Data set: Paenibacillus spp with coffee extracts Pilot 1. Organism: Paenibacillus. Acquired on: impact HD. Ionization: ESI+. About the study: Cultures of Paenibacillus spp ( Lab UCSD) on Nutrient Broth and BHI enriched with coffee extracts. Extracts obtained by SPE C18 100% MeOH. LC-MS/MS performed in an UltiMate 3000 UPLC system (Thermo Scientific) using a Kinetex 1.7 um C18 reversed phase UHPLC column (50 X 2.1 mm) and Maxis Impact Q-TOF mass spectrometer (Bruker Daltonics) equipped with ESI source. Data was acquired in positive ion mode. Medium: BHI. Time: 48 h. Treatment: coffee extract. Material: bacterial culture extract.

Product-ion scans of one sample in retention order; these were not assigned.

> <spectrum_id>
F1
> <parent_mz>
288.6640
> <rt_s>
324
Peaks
[70.025, 23]
[86.059, 10]
[93.009, 3]
[110.039, 100]
[111.041, 7]
[116.039, 33]
[117.039, 5]
[138.036, 6]
[139.038, 2]
[166.034, 4]
[169.082, 2]
[174.992, 3]
[178.111, 57]
[179.112, 5]
[181.083, 4]
[206.107, 10]
[207.165, 4]
[223.135, 54]
[224.137, 8]
[228.218, 2]
[251.134, 26]
[252.135, 5]

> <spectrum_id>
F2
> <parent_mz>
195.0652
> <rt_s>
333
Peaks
[69.005, 3]
[83.023, 9]
[109.007, 4]
[110.039, 28]
[123.012, 19]
[138.037, 100]
[139.041, 6]
[154.046, 4]
[195.065, 28]

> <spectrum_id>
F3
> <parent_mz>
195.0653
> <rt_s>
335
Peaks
[83.023, 6]
[98.025, 3]
[109.006, 5]
[110.038, 26]
[123.012, 18]
[138.037, 100]
[139.040, 4]
[154.046, 4]
[195.065, 27]

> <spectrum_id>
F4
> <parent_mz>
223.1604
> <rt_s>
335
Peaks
[109.044, 9]
[110.054, 4]
[137.042, 100]
[138.049, 10]
[165.074, 5]
[166.083, 4]
[180.101, 20]
[181.111, 17]
[223.161, 36]

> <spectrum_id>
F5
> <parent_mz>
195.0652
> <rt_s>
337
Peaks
[69.006, 2]
[70.026, 2]
[83.023, 9]
[109.007, 5]
[110.038, 31]
[123.012, 19]
[138.037, 100]
[139.040, 5]
[154.047, 3]
[195.065, 23]

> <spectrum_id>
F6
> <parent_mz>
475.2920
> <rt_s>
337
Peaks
[104.959, 7]
[116.040, 4]
[129.073, 3]
[174.990, 3]
[175.015, 3]
[229.133, 4]
[251.029, 100]
[252.033, 14]
[307.096, 80]
[308.100, 18]
[363.161, 65]
[364.168, 16]
[473.345, 7]

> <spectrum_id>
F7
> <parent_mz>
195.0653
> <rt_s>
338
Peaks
[70.025, 2]
[83.023, 7]
[98.025, 2]
[109.007, 4]
[110.038, 28]
[111.022, 3]
[123.012, 14]
[138.037, 100]
[139.040, 3]
[195.065, 20]

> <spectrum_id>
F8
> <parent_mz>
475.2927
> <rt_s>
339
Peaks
[104.959, 4]
[174.989, 2]
[223.134, 2]
[229.136, 2]
[251.029, 100]
[252.030, 13]
[253.034, 3]
[307.096, 81]
[308.100, 18]
[325.107, 2]
[363.161, 67]
[364.166, 12]
[473.341, 2]

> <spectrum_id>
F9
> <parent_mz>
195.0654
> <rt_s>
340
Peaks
[69.005, 4]
[83.023, 5]
[98.025, 2]
[109.007, 6]
[110.039, 29]
[111.023, 3]
[123.012, 20]
[138.038, 100]
[139.039, 3]
[154.048, 4]
[195.065, 27]

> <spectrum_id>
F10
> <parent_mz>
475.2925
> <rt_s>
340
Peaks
[147.089, 3]
[251.029, 100]
[252.032, 12]
[269.044, 2]
[307.096, 77]
[308.100, 17]
[363.162, 48]
[364.166, 11]
[365.170, 3]

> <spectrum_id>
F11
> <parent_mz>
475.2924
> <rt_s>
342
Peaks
[104.959, 2]
[147.089, 3]
[251.030, 100]
[252.032, 10]
[269.040, 3]
[307.096, 60]
[308.100, 11]
[363.161, 40]
[364.165, 14]
[365.167, 2]
[419.223, 2]

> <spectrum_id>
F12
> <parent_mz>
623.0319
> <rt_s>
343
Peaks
[125.960, 5]
[269.921, 5]
[274.914, 5]
[287.934, 6]
[289.929, 8]
[290.914, 5]
[331.941, 15]
[351.949, 11]
[353.946, 5]
[373.956, 5]
[393.962, 29]
[395.957, 7]
[413.969, 11]
[415.966, 14]
[455.982, 23]
[457.977, 7]
[475.989, 25]
[477.985, 38]
[540.003, 100]
[541.007, 7]
[558.015, 28]
[623.031, 78]

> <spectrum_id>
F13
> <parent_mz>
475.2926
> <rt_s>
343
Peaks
[104.959, 3]
[120.051, 3]
[128.922, 2]
[172.956, 3]
[174.990, 2]
[229.132, 2]
[251.029, 100]
[252.034, 16]
[269.040, 3]
[307.096, 73]
[308.098, 15]
[309.109, 2]
[325.106, 3]
[363.162, 49]
[364.163, 9]
[419.223, 3]

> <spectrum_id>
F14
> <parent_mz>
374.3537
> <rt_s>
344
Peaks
[74.021, 4]
[88.039, 14]
[89.043, 5]
[104.959, 6]
[118.055, 8]
[167.061, 5]
[326.330, 100]
[327.333, 24]
[328.336, 5]
[356.344, 15]
[374.354, 40]

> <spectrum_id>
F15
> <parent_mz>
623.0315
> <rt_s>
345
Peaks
[125.962, 5]
[269.921, 5]
[287.932, 5]
[289.930, 8]
[290.913, 5]
[291.924, 6]
[329.946, 5]
[331.942, 15]
[351.951, 10]
[353.946, 6]
[393.962, 26]
[395.963, 5]
[413.969, 17]
[415.964, 13]
[455.982, 21]
[457.976, 7]
[475.989, 25]
[477.984, 39]
[540.004, 100]
[541.006, 8]
[558.015, 37]
[623.032, 74]

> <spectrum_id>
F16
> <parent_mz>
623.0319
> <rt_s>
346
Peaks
[269.921, 5]
[289.929, 10]
[290.912, 6]
[291.925, 6]
[329.947, 6]
[331.942, 14]
[333.937, 6]
[351.949, 13]
[353.943, 5]
[373.955, 6]
[393.962, 28]
[395.958, 6]
[413.969, 16]
[415.965, 15]
[455.981, 21]
[457.978, 8]
[475.990, 26]
[477.984, 42]
[540.003, 100]
[541.003, 8]
[558.013, 34]
[623.032, 82]

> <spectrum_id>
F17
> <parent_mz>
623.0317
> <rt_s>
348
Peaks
[125.962, 5]
[269.921, 6]
[274.916, 5]
[289.928, 9]
[291.925, 5]
[311.933, 5]
[329.946, 6]
[331.943, 15]
[351.949, 12]
[353.945, 6]
[393.963, 27]
[413.969, 21]
[415.965, 18]
[455.982, 22]
[457.980, 8]
[475.988, 27]
[477.985, 42]
[478.985, 5]
[540.004, 100]
[541.008, 10]
[558.015, 38]
[623.032, 81]

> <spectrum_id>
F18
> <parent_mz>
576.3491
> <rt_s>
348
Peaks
[110.038, 45]
[111.042, 6]
[116.040, 8]
[138.038, 12]
[178.110, 37]
[179.111, 7]
[183.125, 64]
[184.131, 11]
[195.065, 9]
[211.124, 89]
[212.127, 17]
[223.135, 100]
[224.137, 13]
[229.136, 18]
[251.132, 82]
[252.135, 21]
[326.195, 43]
[327.201, 8]
[363.165, 7]
[461.284, 9]
[519.260, 24]
[576.345, 8]

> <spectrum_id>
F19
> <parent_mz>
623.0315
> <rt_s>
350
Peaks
[269.921, 8]
[274.916, 6]
[287.932, 7]
[289.929, 9]
[290.914, 7]
[311.935, 6]
[329.945, 5]
[331.941, 18]
[351.949, 12]
[353.946, 6]
[393.961, 29]
[413.969, 20]
[415.964, 14]
[455.982, 26]
[457.981, 5]
[475.989, 27]
[477.984, 45]
[478.985, 5]
[540.004, 100]
[541.007, 11]
[558.015, 29]
[623.032, 79]

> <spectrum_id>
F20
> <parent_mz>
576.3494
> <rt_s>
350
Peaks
[110.038, 34]
[116.039, 11]
[129.073, 5]
[138.037, 17]
[178.110, 31]
[179.110, 7]
[183.126, 58]
[184.129, 5]
[206.107, 6]
[211.123, 54]
[212.132, 11]
[217.114, 5]
[223.135, 100]
[224.140, 6]
[229.136, 10]
[251.133, 77]
[252.133, 17]
[326.194, 21]
[461.281, 7]
[519.258, 21]
[520.259, 5]
[576.353, 5]

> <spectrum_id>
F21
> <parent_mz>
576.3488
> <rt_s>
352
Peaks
[70.025, 9]
[110.038, 24]
[116.039, 12]
[117.040, 4]
[128.924, 4]
[138.037, 5]
[166.035, 4]
[178.109, 21]
[179.115, 4]
[183.125, 76]
[184.130, 5]
[211.123, 71]
[212.126, 8]
[223.136, 100]
[224.139, 12]
[229.136, 12]
[251.132, 50]
[252.134, 6]
[326.196, 10]
[439.287, 3]
[461.282, 8]
[519.258, 6]

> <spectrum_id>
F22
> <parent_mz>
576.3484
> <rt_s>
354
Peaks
[70.024, 6]
[86.025, 4]
[110.039, 40]
[116.039, 16]
[138.037, 13]
[178.110, 32]
[179.110, 4]
[183.125, 68]
[184.131, 9]
[211.123, 48]
[212.126, 13]
[223.135, 100]
[224.140, 25]
[229.134, 16]
[251.133, 75]
[252.134, 11]
[326.194, 24]
[330.179, 6]
[439.289, 5]
[461.284, 6]
[573.531, 5]
[576.351, 6]

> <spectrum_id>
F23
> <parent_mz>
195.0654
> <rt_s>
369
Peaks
[70.025, 3]
[83.023, 4]
[98.027, 3]
[109.007, 5]
[110.039, 27]
[123.011, 14]
[138.037, 100]
[139.040, 5]
[154.046, 3]
[195.064, 27]

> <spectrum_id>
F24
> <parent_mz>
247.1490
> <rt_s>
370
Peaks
[120.050, 10]
[124.057, 100]
[148.059, 18]
[154.045, 11]
[165.086, 5]

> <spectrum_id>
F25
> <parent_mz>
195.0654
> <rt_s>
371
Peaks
[69.005, 5]
[83.023, 9]
[109.007, 3]
[110.038, 34]
[123.011, 18]
[138.037, 100]
[139.041, 7]
[154.046, 2]
[195.065, 25]

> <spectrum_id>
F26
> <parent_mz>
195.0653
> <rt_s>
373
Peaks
[69.005, 3]
[83.024, 8]
[98.026, 3]
[109.007, 4]
[110.038, 31]
[111.042, 2]
[123.012, 18]
[138.037, 100]
[139.042, 3]
[154.047, 5]
[195.065, 31]

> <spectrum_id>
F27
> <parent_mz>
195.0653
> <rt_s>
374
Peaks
[83.023, 8]
[98.025, 3]
[109.008, 5]
[110.038, 28]
[111.022, 3]
[123.012, 19]
[138.037, 100]
[139.042, 5]
[154.046, 4]
[195.065, 33]

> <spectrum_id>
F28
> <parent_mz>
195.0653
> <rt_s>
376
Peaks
[69.004, 4]
[70.026, 3]
[83.023, 10]
[97.004, 3]
[98.025, 5]
[109.008, 2]
[110.038, 31]
[111.025, 4]
[123.012, 19]
[138.037, 100]
[139.041, 5]
[195.066, 30]

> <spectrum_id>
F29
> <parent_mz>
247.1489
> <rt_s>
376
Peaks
[98.026, 5]
[120.050, 12]
[124.056, 100]
[141.036, 5]
[148.060, 24]
[154.047, 10]
[165.089, 4]

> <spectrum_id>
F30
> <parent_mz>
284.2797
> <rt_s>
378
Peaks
[88.038, 14]
[95.049, 6]
[97.066, 6]
[102.058, 14]
[107.053, 8]
[110.039, 22]
[116.077, 5]
[284.278, 100]

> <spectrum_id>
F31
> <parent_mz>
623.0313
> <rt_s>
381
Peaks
[125.961, 6]
[269.920, 6]
[289.927, 8]
[290.914, 7]
[311.938, 5]
[329.946, 5]
[331.943, 14]
[333.935, 5]
[351.949, 9]
[353.948, 7]
[371.958, 5]
[393.963, 23]
[413.969, 18]
[415.967, 18]
[455.981, 20]
[457.977, 6]
[475.989, 28]
[477.984, 39]
[540.004, 100]
[541.008, 11]
[558.014, 39]
[623.031, 87]

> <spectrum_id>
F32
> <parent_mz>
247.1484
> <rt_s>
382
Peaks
[70.026, 8]
[83.026, 7]
[107.030, 14]
[120.049, 7]
[124.056, 100]
[125.061, 9]
[148.059, 19]
[153.039, 5]
[154.048, 7]
[165.086, 10]

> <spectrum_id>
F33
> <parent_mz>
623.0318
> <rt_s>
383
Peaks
[125.960, 5]
[269.920, 6]
[287.932, 6]
[289.928, 8]
[290.914, 7]
[331.943, 12]
[333.938, 6]
[351.949, 9]
[353.944, 5]
[393.961, 22]
[395.958, 7]
[413.971, 15]
[415.964, 15]
[455.982, 24]
[457.977, 7]
[475.989, 26]
[477.984, 37]
[540.002, 100]
[541.005, 11]
[558.014, 33]
[559.016, 5]
[623.032, 88]

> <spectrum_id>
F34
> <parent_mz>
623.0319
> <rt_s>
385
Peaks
[228.965, 5]
[289.928, 6]
[291.925, 5]
[309.936, 4]
[331.941, 11]
[333.936, 5]
[351.950, 10]
[353.946, 6]
[373.954, 5]
[391.963, 4]
[393.963, 22]
[395.958, 5]
[413.969, 18]
[415.964, 17]
[455.982, 25]
[457.978, 6]
[475.988, 27]
[477.984, 39]
[540.004, 100]
[541.005, 12]
[558.015, 33]
[623.032, 87]

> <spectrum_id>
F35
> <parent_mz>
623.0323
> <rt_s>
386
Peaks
[125.960, 4]
[267.930, 4]
[269.921, 5]
[289.928, 8]
[290.913, 4]
[291.923, 5]
[331.944, 9]
[349.956, 5]
[351.948, 11]
[353.941, 5]
[391.967, 4]
[393.962, 25]
[413.968, 17]
[415.966, 13]
[455.981, 22]
[457.979, 4]
[475.989, 18]
[477.985, 32]
[540.003, 100]
[541.004, 12]
[558.014, 33]
[623.030, 85]

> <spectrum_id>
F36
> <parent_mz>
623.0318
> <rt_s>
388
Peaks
[125.961, 5]
[269.920, 5]
[289.929, 8]
[311.935, 5]
[331.942, 13]
[333.938, 4]
[351.952, 11]
[353.945, 5]
[373.955, 6]
[393.961, 32]
[411.976, 6]
[413.970, 17]
[415.965, 17]
[455.980, 23]
[457.979, 7]
[475.987, 27]
[477.985, 33]
[540.003, 100]
[541.006, 12]
[558.014, 35]
[559.017, 5]
[623.031, 85]

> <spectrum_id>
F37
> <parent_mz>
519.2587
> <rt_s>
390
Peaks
[104.960, 4]
[123.088, 16]
[176.045, 4]
[184.865, 4]
[444.378, 7]
[445.383, 6]
[446.392, 8]
[447.405, 3]
[517.314, 3]
[517.343, 5]
[517.402, 4]
[517.467, 15]
[519.259, 100]

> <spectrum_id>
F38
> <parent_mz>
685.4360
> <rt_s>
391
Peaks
[120.935, 3]
[163.983, 3]
[214.947, 4]
[215.114, 2]
[228.967, 4]
[229.132, 3]
[230.095, 4]
[243.116, 4]
[519.258, 4]
[520.260, 2]
[523.472, 5]
[620.308, 2]
[643.433, 2]
[682.357, 3]
[685.441, 100]

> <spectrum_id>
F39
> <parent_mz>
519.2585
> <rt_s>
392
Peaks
[104.958, 2]
[123.086, 15]
[128.923, 4]
[172.955, 5]
[184.863, 4]
[444.380, 7]
[446.399, 5]
[517.328, 6]
[517.377, 3]
[517.464, 5]
[519.258, 100]

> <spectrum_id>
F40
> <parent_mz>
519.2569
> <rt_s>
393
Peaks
[104.961, 5]
[123.087, 11]
[128.924, 5]
[172.957, 5]
[184.865, 5]
[230.914, 3]
[444.376, 15]
[446.398, 13]
[447.398, 4]
[517.327, 9]
[517.466, 5]
[519.257, 100]

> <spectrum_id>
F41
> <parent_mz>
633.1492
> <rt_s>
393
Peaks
[172.955, 4]
[184.866, 4]
[200.931, 5]
[214.949, 5]
[223.043, 7]
[266.874, 3]
[329.229, 9]
[356.061, 6]
[358.060, 6]
[631.496, 3]
[633.148, 100]

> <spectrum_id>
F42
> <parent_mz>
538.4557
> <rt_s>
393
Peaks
[172.954, 7]
[184.868, 7]
[215.116, 14]
[240.947, 10]
[256.244, 31]
[268.286, 13]
[280.285, 58]
[281.288, 16]
[282.266, 21]
[283.250, 8]
[284.277, 10]
[311.279, 12]
[329.229, 12]
[336.352, 100]
[337.354, 34]
[379.358, 28]
[393.378, 21]
[394.379, 10]
[425.367, 87]
[426.375, 26]
[497.274, 10]
[538.453, 12]

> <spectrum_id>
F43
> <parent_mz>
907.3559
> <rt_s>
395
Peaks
[515.193, 1]
[907.356, 100]

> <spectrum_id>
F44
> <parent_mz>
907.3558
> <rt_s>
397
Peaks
[515.191, 1]
[907.356, 100]

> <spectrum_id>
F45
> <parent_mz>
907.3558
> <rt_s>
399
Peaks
[515.191, 1]
[907.356, 100]

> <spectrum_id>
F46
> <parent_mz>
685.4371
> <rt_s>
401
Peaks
[104.957, 1]
[163.983, 3]
[176.989, 1]
[181.057, 1]
[184.867, 1]
[186.975, 1]
[214.944, 1]
[228.964, 2]
[230.095, 1]
[243.116, 1]
[519.260, 3]
[523.477, 1]
[683.907, 1]
[685.437, 100]

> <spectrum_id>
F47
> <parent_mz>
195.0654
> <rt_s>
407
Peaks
[82.017, 3]
[83.023, 12]
[109.008, 5]
[110.038, 30]
[123.012, 22]
[138.038, 100]
[195.066, 26]

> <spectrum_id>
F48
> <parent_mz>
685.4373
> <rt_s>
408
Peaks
[155.061, 1]
[163.983, 1]
[195.064, 1]
[214.943, 1]
[229.141, 1]
[230.095, 1]
[240.948, 1]
[415.268, 1]
[421.131, 1]
[519.259, 2]
[523.470, 1]
[682.324, 1]
[683.422, 1]
[685.437, 100]

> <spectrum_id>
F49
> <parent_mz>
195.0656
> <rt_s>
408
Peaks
[69.005, 3]
[83.023, 7]
[109.008, 4]
[110.039, 26]
[123.011, 13]
[138.037, 100]
[139.038, 5]
[195.066, 29]

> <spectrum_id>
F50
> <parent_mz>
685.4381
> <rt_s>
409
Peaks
[120.934, 1]
[163.983, 1]
[172.956, 1]
[186.974, 1]
[195.067, 1]
[214.949, 1]
[229.134, 1]
[243.114, 1]
[254.966, 1]
[356.203, 1]
[421.132, 2]
[519.251, 2]
[523.472, 1]
[615.579, 1]
[683.484, 1]
[685.437, 100]

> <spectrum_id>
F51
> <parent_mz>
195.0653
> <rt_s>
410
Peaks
[83.024, 6]
[109.007, 4]
[110.038, 26]
[111.021, 3]
[111.041, 2]
[123.012, 15]
[138.037, 100]
[139.039, 6]
[195.066, 21]

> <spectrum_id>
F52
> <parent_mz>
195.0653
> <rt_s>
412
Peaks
[83.023, 9]
[97.006, 2]
[109.007, 5]
[110.039, 28]
[111.022, 3]
[123.011, 15]
[138.037, 100]
[139.039, 4]
[195.065, 28]

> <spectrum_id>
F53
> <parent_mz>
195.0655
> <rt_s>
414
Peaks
[69.004, 4]
[83.023, 6]
[98.027, 3]
[109.007, 7]
[110.039, 30]
[123.011, 19]
[138.037, 100]
[139.041, 4]
[195.065, 29]

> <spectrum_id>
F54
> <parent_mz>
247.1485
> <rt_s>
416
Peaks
[65.993, 11]
[83.024, 11]
[107.026, 12]
[120.048, 6]
[124.056, 100]
[125.059, 10]
[148.059, 42]
[149.062, 4]
[154.046, 4]
[165.087, 12]

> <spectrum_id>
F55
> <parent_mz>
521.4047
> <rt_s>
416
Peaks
[90.941, 2]
[123.087, 8]
[184.864, 5]
[446.396, 4]
[519.258, 100]
[519.481, 4]
[521.404, 18]

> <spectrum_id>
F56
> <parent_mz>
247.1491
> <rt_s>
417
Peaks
[80.911, 4]
[83.023, 5]
[107.028, 12]
[124.056, 100]
[125.060, 7]
[148.059, 27]
[149.062, 5]
[154.046, 4]
[165.089, 8]

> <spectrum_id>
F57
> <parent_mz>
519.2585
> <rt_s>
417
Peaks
[104.958, 7]
[123.085, 8]
[128.922, 2]
[176.040, 2]
[184.868, 3]
[186.972, 2]
[209.060, 2]
[237.101, 2]
[379.327, 2]
[380.337, 2]
[444.379, 3]
[445.382, 3]
[446.397, 5]
[504.497, 2]
[517.371, 4]
[517.428, 2]
[517.477, 3]
[519.257, 100]

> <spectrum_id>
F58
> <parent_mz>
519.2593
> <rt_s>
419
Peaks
[104.960, 6]
[123.085, 8]
[176.042, 4]
[184.866, 3]
[186.972, 3]
[230.924, 2]
[302.157, 2]
[378.324, 2]
[444.377, 4]
[446.397, 2]
[447.397, 2]
[517.378, 3]
[517.455, 4]
[519.259, 100]

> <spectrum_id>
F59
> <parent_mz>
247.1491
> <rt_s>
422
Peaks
[83.024, 6]
[107.026, 3]
[120.050, 4]
[124.056, 100]
[125.057, 10]
[148.060, 24]
[149.062, 5]
[165.087, 10]

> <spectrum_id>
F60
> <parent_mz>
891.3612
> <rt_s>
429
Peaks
[228.966, 1]
[230.920, 1]
[240.947, 1]
[254.962, 1]
[415.135, 4]
[416.144, 2]
[499.199, 1]
[587.555, 1]
[891.362, 100]

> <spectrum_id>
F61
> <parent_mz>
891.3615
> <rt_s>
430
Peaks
[214.946, 1]
[216.903, 1]
[226.935, 1]
[229.138, 1]
[254.965, 1]
[415.134, 5]
[416.142, 2]
[499.200, 1]
[889.484, 1]
[891.363, 100]

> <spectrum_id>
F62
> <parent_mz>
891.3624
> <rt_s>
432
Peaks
[230.920, 2]
[383.218, 3]
[415.134, 4]
[587.555, 2]
[686.437, 2]
[889.496, 2]
[891.360, 100]

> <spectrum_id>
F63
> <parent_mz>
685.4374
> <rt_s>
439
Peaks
[172.954, 1]
[228.964, 1]
[519.258, 1]
[683.438, 1]
[685.438, 100]
